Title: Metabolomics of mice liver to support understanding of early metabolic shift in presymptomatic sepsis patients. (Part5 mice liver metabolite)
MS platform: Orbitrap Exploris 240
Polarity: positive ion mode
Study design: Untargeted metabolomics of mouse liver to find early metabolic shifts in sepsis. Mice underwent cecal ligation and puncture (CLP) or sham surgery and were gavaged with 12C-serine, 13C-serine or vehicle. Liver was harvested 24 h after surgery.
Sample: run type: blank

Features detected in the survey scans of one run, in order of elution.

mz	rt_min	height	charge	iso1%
439.785	0.79	2.8e4	-	-
280.889	0.79	1.9e4	-	-
132.066	0.81	2.4e4	-	-
171.996	0.81	2.1e4	-	-
478.840	0.82	2.8e4	-	-
389.808	0.82	2.7e4	-	-
306.894	0.82	1.8e4	-	-
381.800	0.84	4.3e4	-	-
470.811	0.85	5.8e4	-	-
463.808	0.86	7.1e4	-	-
485.830	0.86	2.3e4	-	-
488.822	0.87	3.2e4	-	-
104.951	0.87	2.2e4	-	-
336.803	0.88	4.2e4	-	-
481.725	0.88	3.0e4	-	-
277.881	0.88	2.2e4	-	-
485.811	0.90	6.2e4	-	-
467.801	0.90	6.0e4	-	-
318.792	0.90	5.0e4	-	-
270.279	0.90	1.8e4	-	-
129.139	0.91	4.3e4	-	-
203.223	0.92	3.4e5	1	12
252.897	0.92	5.4e4	-	-
352.847	0.98	7.2e4	-	-
334.836	0.98	4.0e4	-	-
134.961	0.98	3.6e4	-	-
190.988	0.98	2.2e4	-	-
124.018	1.00	2.9e5	-	-
121.008	1.00	2.1e5	-	-
224.927	1.00	1.7e5	-	-
96.024	1.00	1.7e5	-	-
152.013	1.00	1.6e5	-	-
110.039	1.00	1.6e5	-	-
149.002	1.00	1.5e5	-	-
139.018	1.00	1.4e5	-	-
111.023	1.00	1.4e5	-	-
106.992	1.00	1.3e5	-	-
125.003	1.00	1.1e5	-	-
252.922	1.00	1.0e5	-	-
97.008	1.00	1.0e5	-	-
